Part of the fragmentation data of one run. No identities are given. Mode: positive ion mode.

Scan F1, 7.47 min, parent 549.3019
(100.8562,124)
(104.9944,338)
(116.9965,124)
(149.0229,136)
(166.1245,161)
(172.1348,154)
(177.1152,140)
(202.0442,122)
(202.1007,108)
(214.9651,101)
(215.0957,149)
(221.1144,138)
(225.1169,138)
(233.1131,370)
(239.0733,117)
(243.1166,110)
(249.2013,108)
(253.1045,120)
(271.1505,154)
(275.1224,110)
(276.1058,131)
(277.1175,145)
(279.1497,124)
(287.1472,152)
(319.2234,255)
(320.2314,110)
(322.3158,113)
(371.2792,106)
(379.1713,1000)
(379.2347,179)
(380.1782,430)
(457.1549,120)
(511.1879,117)
(547.3785,179)
(547.4467,161)
(549.3088,110)

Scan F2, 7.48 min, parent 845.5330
(100.0194,146)
(120.0849,134)
(123.1187,117)
(145.0697,134)
(163.1530,153)
(184.0733,506)
(185.0784,137)
(197.1799,117)
(272.0711,117)
(274.7730,137)
(295.9687,108)
(342.2099,153)
(379.1662,429)
(380.1754,197)
(381.1728,137)
(393.1450,106)
(478.2783,125)
(484.2184,132)
(527.3212,127)
(528.3302,120)
(547.4775,127)
(549.2987,1000)
(550.3032,343)
(551.2589,163)
(551.3260,108)
(552.9610,144)
(555.3569,139)
(582.4186,127)
(617.5993,130)
(644.6193,108)
(661.6136,350)
(666.1910,120)
(703.6371,130)
(811.3393,110)
(830.9398,146)
(843.4900,127)

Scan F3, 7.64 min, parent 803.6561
(125.0028,79)
(135.1187,78)
(165.0883,78)
(181.0548,85)
(184.0742,1000)
(185.0764,114)
(187.1448,75)
(219.2177,73)
(264.2683,78)
(287.9460,56)
(319.2857,61)
(323.2120,59)
(328.1914,61)
(330.6809,66)
(331.3463,71)
(407.3056,72)
(432.2279,59)
(444.3127,63)
(448.2643,127)
(521.1503,62)
(549.1763,65)
(551.5079,75)
(577.5253,63)
(604.6113,65)
(609.1116,65)
(622.0183,68)
(659.6047,73)
(659.6446,69)
(661.4787,66)
(662.5906,115)
(663.5099,59)
(663.6943,81)
(733.5849,62)
(762.9741,78)
(800.3015,63)
(800.4696,59)

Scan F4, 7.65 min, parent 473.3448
(80.9369,161)
(83.0500,90)
(86.1122,109)
(120.0868,157)
(133.1041,88)
(135.1207,86)
(136.0744,75)
(139.0822,104)
(157.0335,117)
(158.0615,86)
(165.1264,88)
(175.0442,71)
(177.0883,83)
(183.0661,119)
(200.0904,86)
(203.1756,77)
(207.1875,67)
(211.0567,81)
(213.0222,113)
(213.0773,83)
(217.9947,75)
(221.1168,77)
(265.1799,121)
(267.1225,67)
(282.2731,104)
(306.1981,86)
(306.2677,84)
(355.2231,77)
(357.8543,83)
(397.1668,83)
(417.2906,81)
(421.2388,100)
(425.2793,115)
(431.2029,90)
(435.2701,92)
(473.3462,1000)

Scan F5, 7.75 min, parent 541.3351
(123.1142,171)
(133.0585,166)
(134.1108,182)
(143.0417,150)
(153.1275,166)
(183.8284,163)
(184.0711,260)
(187.0878,174)
(197.0739,179)
(207.1364,150)
(211.1300,545)
(212.1344,142)
(233.0728,276)
(233.1051,147)
(242.2860,326)
(251.1822,147)
(253.2500,142)
(265.1255,179)
(283.2230,140)
(304.2921,153)
(307.2048,134)
(308.2579,140)
(321.2455,145)
(345.1839,205)
(357.1892,445)
(357.2423,153)
(358.1990,174)
(366.3736,140)
(395.2790,737)
(396.2809,247)
(397.2812,140)
(430.1972,166)
(503.3351,137)
(522.5128,153)
(538.1593,145)
(541.3353,1000)

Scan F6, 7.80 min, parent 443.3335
(58.9156,74)
(86.0680,78)
(102.0896,78)
(102.9490,95)
(111.0764,101)
(121.1042,85)
(147.1143,77)
(149.1004,127)
(165.0883,74)
(176.0769,67)
(177.0886,83)
(180.1438,71)
(181.1136,62)
(185.0188,70)
(195.1112,67)
(196.9760,55)
(203.1843,74)
(205.1157,91)
(209.1147,85)
(227.1536,94)
(235.1581,83)
(251.0749,73)
(258.1448,70)
(270.1888,57)
(279.1660,113)
(283.2621,161)
(285.2705,77)
(300.3043,73)
(327.3204,99)
(328.3281,71)
(340.3202,73)
(341.3293,138)
(384.3576,60)
(392.2308,67)
(441.3049,66)
(443.3344,1000)

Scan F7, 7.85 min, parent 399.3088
(85.0695,130)
(95.0993,121)
(103.0055,67)
(114.9690,57)
(124.9983,138)
(133.0768,83)
(137.0968,105)
(143.0932,138)
(151.0755,95)
(167.0762,99)
(172.9519,69)
(179.1127,83)
(184.0729,101)
(194.1185,113)
(196.0119,73)
(197.1323,77)
(200.1131,123)
(203.1135,83)
(215.1795,121)
(220.0543,89)
(249.1509,160)
(253.2624,63)
(282.2835,99)
(285.3007,87)
(289.3136,89)
(323.2047,95)
(329.2761,91)
(337.2085,91)
(343.2290,103)
(344.2314,79)
(355.2161,93)
(362.3134,71)
(383.3722,97)
(388.1275,65)
(397.2307,85)
(399.3079,1000)

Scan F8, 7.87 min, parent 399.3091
(109.1013,114)
(115.9602,169)
(131.0892,180)
(133.1043,116)
(135.0840,138)
(155.1041,111)
(158.0792,132)
(164.0122,146)
(184.0724,164)
(193.9302,201)
(213.9519,101)
(214.9416,122)
(215.0903,130)
(222.2181,87)
(240.0730,167)
(245.9358,127)
(272.0643,93)
(285.1093,106)
(295.1585,106)
(296.3036,93)
(301.1859,132)
(302.2805,138)
(340.3705,101)
(343.2222,241)
(344.2167,111)
(364.3064,98)
(365.3353,98)
(380.3579,143)
(397.2149,116)
(399.3109,1000)

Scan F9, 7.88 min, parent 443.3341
(80.0595,76)
(96.0866,80)
(97.0125,78)
(101.9370,83)
(102.9652,65)
(110.0710,86)
(141.0940,107)
(147.1890,68)
(170.0960,73)
(179.1100,77)
(191.0894,62)
(195.9618,73)
(205.1356,89)
(209.1093,65)
(217.2062,96)
(251.1190,65)
(261.1976,83)
(277.1239,81)
(283.2644,65)
(284.1636,90)
(284.2677,96)
(311.2841,96)
(312.1193,81)
(315.1963,67)
(325.1482,80)
(327.3132,81)
(340.3195,130)
(341.3201,73)
(363.3319,67)
(376.2457,64)
(400.2475,104)
(400.3668,92)
(422.1497,87)
(424.3253,71)
(426.3218,89)
(443.3351,1000)

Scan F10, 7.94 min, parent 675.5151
(91.0568,131)
(99.0417,88)
(125.0384,91)
(135.1163,87)
(155.1438,80)
(161.1406,96)
(193.0786,82)
(201.0958,93)
(205.1328,96)
(223.1199,87)
(244.8709,83)
(288.1923,88)
(295.7155,80)
(299.0303,83)
(312.2529,101)
(316.2189,80)
(319.2360,109)
(321.2426,1000)
(322.2427,512)
(323.2192,99)
(344.2463,80)
(376.2478,402)
(377.2674,476)
(378.2698,244)
(400.1283,85)
(413.3254,129)
(420.2120,101)
(433.3859,90)
(473.4395,94)
(538.4866,85)
(544.4489,82)
(545.2935,107)
(547.2587,87)
(579.5180,85)
(590.7564,88)
(593.9932,99)

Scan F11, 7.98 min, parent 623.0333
(109.0994,135)
(136.0748,149)
(141.0683,149)
(191.9618,171)
(194.9561,126)
(208.9688,171)
(262.9422,153)
(280.1106,168)
(287.9498,138)
(331.9607,186)
(351.9640,133)
(393.2951,173)
(393.9064,151)
(393.9771,144)
(394.9842,164)
(407.0535,129)
(415.9729,164)
(416.9724,177)
(455.9921,299)
(474.5091,131)
(475.9906,195)
(476.0909,160)
(476.9935,200)
(477.9890,370)
(481.1268,140)
(494.0030,175)
(539.6226,129)
(540.0062,825)
(540.9990,200)
(558.0184,235)
(559.0195,146)
(563.7130,133)
(602.0195,135)
(620.4406,142)
(621.4498,164)
(623.0316,1000)

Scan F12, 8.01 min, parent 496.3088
(86.9815,66)
(95.0878,108)
(107.0452,75)
(124.9428,108)
(141.0894,92)
(142.9062,105)
(142.9519,98)
(144.0444,76)
(151.1489,97)
(153.0956,92)
(160.9539,78)
(164.1116,76)
(180.1412,108)
(192.9461,66)
(193.0482,81)
(193.1366,92)
(196.1067,105)
(202.1459,103)
(221.1357,71)
(260.1658,1000)
(261.1671,254)
(264.0099,70)
(264.2716,68)
(293.2935,80)
(308.1393,64)
(333.2235,71)
(337.1577,73)
(348.2263,75)
(355.2238,73)
(366.1187,108)
(368.2174,66)
(372.2028,92)
(377.2244,97)
(377.2573,100)
(437.3346,114)
(442.7960,88)

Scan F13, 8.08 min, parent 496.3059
(113.0588,108)
(121.0693,95)
(125.1095,89)
(133.0631,95)
(134.0924,89)
(144.0515,81)
(147.1192,78)
(153.1423,85)
(163.0590,85)
(163.1479,89)
(167.1427,74)
(180.0905,87)
(182.0807,89)
(188.0297,79)
(197.0682,89)
(199.1555,81)
(217.1653,84)
(220.1075,104)
(236.1652,98)
(240.1409,93)
(245.1629,84)
(250.9711,81)
(260.1664,1000)
(260.2444,90)
(261.1697,182)
(263.2321,93)
(288.8643,81)
(297.1564,115)
(306.3100,82)
(341.2029,81)
(350.2955,98)
(356.1122,76)
(363.0707,76)
(411.3637,104)
(441.7939,79)
(478.8268,100)

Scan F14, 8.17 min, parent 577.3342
(57.0643,88)
(85.1026,83)
(135.1187,83)
(145.1032,83)
(149.0204,182)
(159.1382,72)
(162.0984,83)
(178.1245,88)
(184.1735,78)
(187.0829,79)
(188.9548,75)
(211.1033,102)
(227.1795,76)
(233.1143,159)
(234.1929,74)
(235.1978,82)
(247.0969,87)
(257.0284,102)
(261.1463,79)
(280.8860,83)
(281.1426,75)
(295.9925,114)
(305.2012,76)
(307.0968,72)
(309.2289,181)
(323.1906,74)
(325.0050,87)
(379.1714,1000)
(389.2519,79)
(407.2019,356)
(408.2082,88)
(437.4260,79)
(447.3006,111)
(513.3293,78)
(514.3251,110)
(519.2621,90)

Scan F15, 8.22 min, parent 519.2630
(98.9863,143)
(115.0779,100)
(133.8945,105)
(153.0882,125)
(163.0718,127)
(163.1454,100)
(164.0735,118)
(201.1608,100)
(202.1064,146)
(219.1796,139)
(225.0809,130)
(241.1617,109)
(252.0493,109)
(258.1483,98)
(266.2174,95)
(281.1694,111)
(286.1862,95)
(288.1891,118)
(295.1895,116)
(297.0332,130)
(307.1014,95)
(335.2660,93)
(338.1586,164)
(345.8342,93)
(353.1626,120)
(353.2410,125)
(360.3677,107)
(367.3331,118)
(390.3241,161)
(444.3297,118)
(451.3338,91)
(463.1931,123)
(503.3932,116)
(515.1958,93)
(517.4633,107)
(519.2626,1000)

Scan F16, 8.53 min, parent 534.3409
(55.9213,43)
(81.0712,81)
(87.0038,52)
(120.0740,44)
(121.1158,66)
(179.1821,41)
(184.0792,51)
(184.9352,45)
(208.1333,47)
(222.1137,221)
(238.1644,43)
(244.1437,46)
(247.1252,44)
(249.1066,49)
(250.1468,51)
(253.0856,44)
(282.2771,43)
(335.2234,79)
(351.2861,43)
(363.1722,47)
(365.1951,48)
(371.0686,44)
(396.1215,42)
(404.1987,42)
(419.2087,42)
(420.2408,43)
(421.3295,47)
(422.2194,248)
(423.2180,121)
(424.2151,66)
(445.8395,44)
(476.2988,43)
(478.2828,126)
(480.2854,83)
(532.4932,46)
(534.3416,1000)

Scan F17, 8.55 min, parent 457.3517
(125.0941,87)
(133.0885,53)
(137.0598,54)
(142.9396,62)
(144.9764,84)
(152.0963,91)
(168.0466,70)
(171.1401,73)
(182.0755,82)
(197.0880,102)
(236.1716,56)
(241.1927,73)
(249.1105,64)
(251.1540,62)
(261.1369,105)
(282.3006,68)
(288.1487,91)
(301.1656,74)
(314.2868,60)
(327.1626,78)
(328.1450,85)
(329.1756,79)
(332.1904,90)
(339.2307,64)
(339.2856,62)
(344.2577,74)
(354.7110,84)
(355.2241,59)
(378.3181,54)
(392.3377,82)
(399.1829,60)
(411.2552,56)
(438.3321,64)
(439.3493,70)
(455.3379,71)
(457.3518,1000)

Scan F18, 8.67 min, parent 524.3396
(87.0446,95)
(121.0978,82)
(133.0838,100)
(138.0600,85)
(139.0779,134)
(147.1217,109)
(165.0578,95)
(181.0442,85)
(190.0825,83)
(204.1491,115)
(205.0533,108)
(213.0111,89)
(217.1186,109)
(238.0663,87)
(242.2837,85)
(262.1787,87)
(265.2713,89)
(267.1557,89)
(277.8925,95)
(283.2669,113)
(288.1968,1000)
(289.2009,178)
(350.2028,113)
(355.2353,100)
(359.1952,113)
(381.3373,106)
(383.2599,115)
(414.2194,95)
(423.2820,102)
(424.2931,87)
(426.4044,109)
(440.3998,89)
(460.3227,83)
(463.3216,91)
(522.6073,89)
(522.6994,115)

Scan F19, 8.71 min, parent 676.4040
(95.0877,124)
(142.9490,128)
(156.0340,111)
(158.0443,132)
(169.0296,128)
(211.1466,141)
(229.1221,130)
(242.8562,126)
(247.1032,120)
(254.1808,132)
(261.1688,149)
(264.2716,132)
(306.1693,258)
(307.1699,109)
(324.1820,156)
(334.1712,147)
(341.2875,118)
(354.2204,162)
(363.2336,118)
(391.2317,128)
(495.2634,227)
(537.4879,120)
(551.3241,294)
(551.3652,153)
(556.3589,128)
(559.3786,122)
(560.8794,149)
(565.2709,116)
(568.2570,111)
(584.1846,118)
(607.3942,141)
(616.3914,120)
(642.6321,137)
(663.4379,227)
(674.4872,179)
(676.4033,1000)

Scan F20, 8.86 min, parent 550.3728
(87.0460,148)
(99.0831,132)
(133.0859,144)
(175.1495,130)
(205.1070,134)
(210.1337,136)
(217.1210,226)
(223.0673,189)
(236.1375,138)
(251.2354,121)
(258.1508,200)
(264.2648,161)
(272.1996,490)
(276.1609,362)
(276.2012,167)
(276.2276,138)
(278.2665,123)
(304.1572,126)
(314.2123,224)
(322.1664,257)
(339.1787,121)
(355.0697,142)
(364.1803,156)
(371.1033,128)
(378.2316,557)
(379.2067,126)
(382.2635,125)
(392.2445,232)
(393.2495,152)
(399.2298,140)
(418.2904,121)
(434.2911,292)
(435.2912,212)
(438.2550,160)
(534.3746,125)
(550.3712,1000)

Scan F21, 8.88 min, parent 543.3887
(59.0163,161)
(130.0510,176)
(140.9027,231)
(145.0503,142)
(192.1403,125)
(193.0885,257)
(207.0632,166)
(207.9809,106)
(225.0809,111)
(255.1162,103)
(256.2581,324)
(264.1293,248)
(266.2903,125)
(268.2935,161)
(279.1293,103)
(284.2957,308)
(285.2922,156)
(288.1919,329)
(289.2097,142)
(305.1625,159)
(312.3228,130)
(321.1350,156)
(321.2455,151)
(380.3304,113)
(404.2498,127)
(425.3820,127)
(430.4274,108)
(434.2480,154)
(440.3446,139)
(472.3064,111)
(505.4191,154)
(522.5166,144)
(525.5289,106)
(526.5000,123)
(540.4850,159)
(543.3856,1000)

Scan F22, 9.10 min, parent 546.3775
(123.1143,70)
(135.1165,60)
(147.1217,63)
(151.0732,71)
(156.0614,61)
(165.0502,59)
(170.9762,58)
(177.0870,82)
(178.0477,65)
(189.1354,66)
(192.0719,57)
(193.1176,62)
(205.1359,58)
(216.1530,78)
(223.0964,59)
(227.1017,59)
(258.1516,65)
(259.0530,70)
(266.1883,74)
(290.2039,63)
(295.1809,96)
(304.1233,108)
(304.1833,67)
(309.2036,61)
(320.1090,58)
(322.1257,171)
(322.1697,137)
(360.2546,61)
(378.2311,118)
(378.2987,64)
(417.2416,62)
(432.3152,62)
(434.2535,454)
(437.2127,86)
(544.3647,125)
(546.3773,1000)

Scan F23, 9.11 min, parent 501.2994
(86.0939,77)
(148.0877,87)
(151.1147,55)
(184.0712,78)
(189.1135,59)
(195.1337,82)
(206.1165,83)
(209.1182,59)
(213.0633,59)
(217.2006,99)
(220.0766,59)
(237.1103,127)
(243.1415,66)
(247.2503,61)
(256.1434,92)
(265.1256,57)
(266.1364,59)
(268.9815,73)
(269.9768,55)
(282.1570,69)
(288.1892,90)
(297.1635,73)
(328.1917,67)
(328.2205,59)
(331.0211,69)
(357.1862,69)
(358.1599,57)
(393.2162,59)
(396.2177,61)
(399.2345,70)
(406.1114,96)
(433.4028,65)
(443.3499,61)
(484.4418,70)
(499.3374,61)
(501.2944,1000)

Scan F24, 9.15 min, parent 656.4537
(67.9387,135)
(96.0867,118)
(101.0598,109)
(107.0533,116)
(110.0189,99)
(121.1042,97)
(131.0847,113)
(153.1028,94)
(157.1259,95)
(186.1264,113)
(219.1762,811)
(227.1734,104)
(232.1318,92)
(237.1100,95)
(262.1462,125)
(276.1684,94)
(278.1375,101)
(288.1551,101)
(312.1053,101)
(325.2916,104)
(345.1800,94)
(365.2026,115)
(367.2299,97)
(376.2210,125)
(422.2681,179)
(527.2983,247)
(528.3004,116)
(572.3869,130)
(573.5574,104)
(583.3580,250)
(584.3618,132)
(599.5726,108)
(639.4271,1000)
(640.4254,538)
(641.4359,267)
(653.4174,111)

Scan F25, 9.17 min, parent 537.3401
(93.0748,121)
(96.0945,136)
(97.1006,123)
(109.0983,110)
(123.1186,107)
(140.0672,116)
(140.0845,121)
(141.0799,125)
(155.0324,110)
(165.0518,118)
(167.0707,112)
(194.0631,105)
(196.0676,105)
(209.0950,105)
(213.0797,387)
(226.1423,130)
(236.1271,425)
(244.1124,116)
(254.1443,152)
(260.1623,177)
(261.1623,125)
(267.2983,107)
(278.1366,170)
(285.2940,110)
(296.1523,222)
(309.1274,112)
(326.1922,116)
(419.2223,114)
(425.2126,197)
(426.2170,204)
(475.2950,145)
(477.3133,183)
(504.3209,109)
(522.5221,125)
(535.3265,279)
(537.3426,1000)

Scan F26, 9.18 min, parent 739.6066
(86.0999,78)
(96.0458,44)
(113.8867,35)
(120.9656,46)
(124.9983,57)
(135.0378,36)
(164.0105,51)
(183.8903,32)
(184.0747,434)
(185.0764,179)
(252.2070,33)
(260.1688,39)
(287.1403,38)
(321.2043,36)
(327.8493,34)
(331.1640,33)
(381.2982,1000)
(382.3025,240)
(383.3076,71)
(384.2330,35)
(385.2344,115)
(403.0003,32)
(408.1726,31)
(435.1958,35)
(534.2970,46)
(549.4790,35)
(559.5020,31)
(599.4968,53)
(603.5425,62)
(629.2776,34)
(682.4802,49)
(717.2609,34)
(735.4214,37)
(736.4334,65)
(737.4395,49)
(737.6268,55)

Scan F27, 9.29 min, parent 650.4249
(87.0465,140)
(117.0847,119)
(209.1193,121)
(219.1014,150)
(219.2150,126)
(252.2687,202)
(262.1595,134)
(264.2672,337)
(265.2730,121)
(266.2133,144)
(282.2823,226)
(284.1494,138)
(287.1306,123)
(288.1926,175)
(333.1367,150)
(344.1722,126)
(345.1694,148)
(349.7195,132)
(352.1794,128)
(354.2217,117)
(366.1304,117)
(396.2746,185)
(397.2805,163)
(456.2931,161)
(457.2980,228)
(478.2863,202)
(508.4182,126)
(538.3036,134)
(568.4207,471)
(569.4217,237)
(576.5375,121)
(590.4004,679)
(591.4075,179)
(647.4498,150)
(648.4329,148)
(650.4227,1000)

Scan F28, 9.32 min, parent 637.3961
(95.0897,181)
(109.0619,93)
(117.0911,86)
(147.0855,85)
(153.0636,91)
(161.0927,85)
(164.0658,84)
(184.0730,136)
(185.1082,92)
(195.1031,126)
(196.0622,89)
(205.1102,88)
(211.0980,885)
(212.1011,88)
(233.0809,88)
(244.1685,89)
(251.0906,144)
(253.2753,172)
(260.1868,91)
(264.2765,198)
(269.1005,84)
(270.1270,85)
(271.1172,137)
(290.1761,115)
(292.1574,213)
(314.2761,88)
(319.2078,91)
(383.2481,84)
(463.3770,85)
(465.2408,93)
(466.2393,84)
(526.2365,86)
(554.4073,84)
(577.3668,152)
(635.3773,139)
(637.3911,1000)

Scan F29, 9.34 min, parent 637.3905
(114.0945,145)
(164.9042,155)
(167.0272,120)
(184.8915,125)
(189.0939,120)
(209.0827,235)
(211.0975,1000)
(212.1041,261)
(213.1098,125)
(223.1433,173)
(233.0823,247)
(237.0791,147)
(253.1103,129)
(254.0378,122)
(264.2704,308)
(265.2736,135)
(269.1019,208)
(269.1504,173)
(271.1170,269)
(277.1169,129)
(280.2329,122)
(292.1536,222)
(293.1516,131)
(332.1533,125)
(335.1998,122)
(359.1830,125)
(384.2831,133)
(421.2469,182)
(475.6819,131)
(554.4067,176)
(575.3538,176)
(576.3739,249)
(577.3799,171)
(634.4113,257)
(635.3746,369)
(637.3915,649)

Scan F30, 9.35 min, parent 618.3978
(95.0876,304)
(117.0909,291)
(120.0890,309)
(133.1019,282)
(193.0921,300)
(204.9703,291)
(206.1273,318)
(211.0997,409)
(225.1194,327)
(230.1399,327)
(237.1080,541)
(246.9247,345)
(263.1284,295)
(264.1257,291)
(264.2665,905)
(265.2706,323)
(281.1287,327)
(282.1529,291)
(285.9487,291)
(291.1929,282)
(294.1299,464)
(335.2162,314)
(336.2378,291)
(393.9605,405)
(419.2975,341)
(421.2552,400)
(457.9729,300)
(457.9982,405)
(475.9884,446)
(477.9871,382)
(491.2018,282)
(540.0106,655)
(558.0103,732)
(586.5114,282)
(616.4950,282)
(618.3991,1000)

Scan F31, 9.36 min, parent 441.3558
(95.0837,81)
(103.0699,124)
(109.0969,65)
(112.1178,101)
(120.0846,101)
(149.1002,73)
(159.1128,86)
(179.0672,94)
(184.0679,75)
(209.0543,126)
(250.0612,81)
(256.2190,73)
(257.0692,73)
(264.9630,88)
(283.1253,75)
(287.1802,79)
(310.3093,71)
(315.1852,81)
(326.3065,166)
(327.3156,81)
(328.1872,66)
(331.1938,91)
(353.2364,65)
(356.3066,73)
(365.2511,68)
(385.3046,76)
(394.1103,58)
(394.3116,78)
(399.2414,65)
(402.3214,58)
(404.2176,71)
(405.1853,56)
(425.3202,71)
(438.3651,88)
(439.3665,86)
(441.3543,1000)

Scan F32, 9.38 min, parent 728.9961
(99.0812,54)
(117.0943,84)
(153.0905,62)
(157.1039,63)
(175.1356,134)
(184.0742,1000)
(185.0795,148)
(186.1261,143)
(260.1609,58)
(273.1912,124)
(302.2041,54)
(302.7074,51)
(331.2088,55)
(331.7191,63)
(339.2888,82)
(365.1795,72)
(370.1689,54)
(381.1996,54)
(421.2496,57)
(490.1104,57)
(495.3056,60)
(505.3444,57)
(506.3361,68)
(564.3840,57)
(589.5517,68)
(590.5164,61)
(591.5399,58)
(592.5420,54)
(621.4036,72)
(633.5733,54)
(644.0940,57)
(685.4355,328)
(686.4381,118)
(687.4381,73)
(726.4614,54)
(729.0012,118)

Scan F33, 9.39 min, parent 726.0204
(116.0672,171)
(117.0923,354)
(159.1356,173)
(175.1315,334)
(186.1254,797)
(204.1561,156)
(210.1195,183)
(215.1468,537)
(215.1690,173)
(237.1131,212)
(244.1642,407)
(273.1967,266)
(274.1866,173)
(280.2632,166)
(291.2185,249)
(295.2199,188)
(302.2099,310)
(311.1107,171)
(334.2001,161)
(360.7675,171)
(364.1698,181)
(447.2997,181)
(552.3308,176)
(608.3925,202)
(619.8090,168)
(621.4251,183)
(663.4476,471)
(664.4595,188)
(677.4535,190)
(685.4340,1000)
(686.4351,507)
(687.4409,161)
(709.5091,171)
(723.4273,429)
(723.4841,271)
(724.4335,344)

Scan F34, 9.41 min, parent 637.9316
(87.0459,419)
(123.1163,223)
(131.0551,216)
(165.0883,219)
(200.1237,282)
(203.1302,508)
(211.0974,522)
(229.1491,219)
(234.1897,216)
(238.1887,236)
(251.0898,209)
(258.1544,199)
(260.1705,256)
(264.2648,209)
(283.2796,226)
(287.6862,213)
(288.1583,213)
(305.1565,193)
(327.2377,199)
(334.1602,232)
(335.1674,203)
(335.1952,206)
(353.2169,206)
(363.6730,232)
(391.2292,199)
(417.2505,249)
(426.2479,213)
(554.4808,232)
(576.4698,226)
(577.3961,286)
(578.3842,395)
(602.5758,239)
(620.8437,249)
(634.4238,452)
(635.3729,698)
(636.4056,1000)

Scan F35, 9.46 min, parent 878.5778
(163.1141,147)
(219.1760,153)
(268.0012,149)
(305.9778,155)
(311.2495,155)
(398.2701,139)
(415.1762,823)
(416.1779,411)
(459.2531,173)
(471.2387,807)
(472.2431,196)
(499.4187,149)
(505.3579,136)
(527.3027,1000)
(528.3042,409)
(529.3145,147)
(549.4891,255)
(563.2265,432)
(564.2320,259)
(581.2450,446)
(582.2447,416)
(583.2518,167)
(583.3662,250)
(584.3664,204)
(620.2839,263)
(621.2936,145)
(637.3039,503)
(638.3041,283)
(675.3530,383)
(693.3623,283)
(694.3751,244)
(695.3611,169)
(731.4075,303)
(749.4340,287)
(750.4380,271)
(876.5070,216)

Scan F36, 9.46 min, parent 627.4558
(87.0425,417)
(98.1008,184)
(101.0660,174)
(175.1368,223)
(207.1796,179)
(220.1361,189)
(222.1525,240)
(234.1555,284)
(242.1027,399)
(249.1223,189)
(262.1452,345)
(263.1567,263)
(266.1396,1000)
(267.1439,238)
(276.1523,199)
(284.1467,481)
(288.1218,302)
(290.1387,312)
(306.1384,350)
(308.1521,998)
(309.1538,404)
(327.2527,182)
(354.2210,258)
(358.1992,189)
(392.2748,202)
(396.2730,228)
(414.2520,243)
(437.1647,187)
(438.2798,179)
(456.2955,194)
(460.2524,279)
(463.3012,320)
(479.2581,192)
(568.4215,261)
(569.4322,215)
(570.3777,376)

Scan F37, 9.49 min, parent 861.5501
(115.0757,158)
(221.2206,130)
(259.1689,144)
(260.1866,146)
(262.0271,137)
(265.2548,130)
(283.0182,383)
(305.9906,283)
(311.2841,165)
(313.2722,153)
(331.1618,151)
(378.2132,151)
(390.6930,155)
(415.1773,408)
(416.1761,241)
(417.1798,130)
(417.2425,153)
(470.3820,160)
(471.2359,1000)
(472.2434,202)
(527.3035,404)
(528.3027,225)
(564.1983,130)
(564.2358,141)
(579.5203,151)
(581.2445,584)
(582.2382,220)
(586.4014,144)
(620.3447,132)
(637.2943,204)
(675.6370,292)
(676.6486,160)
(677.5880,135)
(731.4158,323)
(858.5125,165)
(859.5632,146)

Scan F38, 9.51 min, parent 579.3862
(87.0475,130)
(95.0897,119)
(100.1168,166)
(109.1034,94)
(154.1254,88)
(183.0611,102)
(199.1864,93)
(206.1391,102)
(207.7806,101)
(232.1289,123)
(235.1338,131)
(238.1060,99)
(239.0916,109)
(254.0699,112)
(263.2321,104)
(264.2721,120)
(265.2840,99)
(300.2829,93)
(304.1707,93)
(322.3086,102)
(325.1627,106)
(344.2353,102)
(355.1504,102)
(408.7633,97)
(419.2795,104)
(449.2564,96)
(465.2473,409)
(467.2620,214)
(488.2334,91)
(529.7214,93)
(538.3081,127)
(539.3173,89)
(576.3788,260)
(576.5036,110)
(577.3705,684)
(579.3843,1000)

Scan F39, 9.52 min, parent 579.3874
(97.1027,115)
(121.1000,125)
(238.1337,161)
(239.2424,125)
(246.2011,144)
(250.2474,121)
(251.0468,134)
(278.2438,132)
(279.1996,121)
(282.2771,130)
(283.2799,115)
(304.0980,127)
(307.1771,123)
(322.2909,144)
(336.1292,146)
(337.1505,157)
(356.1387,130)
(385.2861,136)
(389.3351,151)
(391.1690,113)
(420.2408,130)
(432.2489,132)
(447.2509,149)
(451.2662,125)
(459.2911,119)
(465.2477,486)
(466.2543,127)
(467.2570,505)
(496.3976,113)
(523.3295,123)
(533.3824,132)
(537.3110,244)
(538.3147,117)
(550.3279,138)
(577.3714,715)
(579.3892,1000)

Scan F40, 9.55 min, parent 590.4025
(97.0654,98)
(133.0883,81)
(159.1232,88)
(177.0893,152)
(203.1051,83)
(209.1439,107)
(237.1422,80)
(246.1230,77)
(255.2277,85)
(259.9495,94)
(265.1807,93)
(270.1693,78)
(281.1797,107)
(302.1321,78)
(309.2830,85)
(310.3115,155)
(336.3332,78)
(347.1154,78)
(353.3642,106)
(356.3036,78)
(366.1568,85)
(367.1501,98)
(368.1487,93)
(407.2335,77)
(412.2552,117)
(419.2393,81)
(434.3093,85)
(457.2695,81)
(464.2545,85)
(464.3230,97)
(478.2764,333)
(530.2980,90)
(531.3513,100)
(533.3694,124)
(549.3514,114)
(590.4022,1000)

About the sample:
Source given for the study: Homo sapiens
Acquired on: maXis
Preparation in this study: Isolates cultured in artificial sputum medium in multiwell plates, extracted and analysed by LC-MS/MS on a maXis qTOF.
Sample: medium: artificial sputum medium; material: culture
Study: CF Strains ASM Media
Tags: Cystic Fibrosis, isolates, pathogen
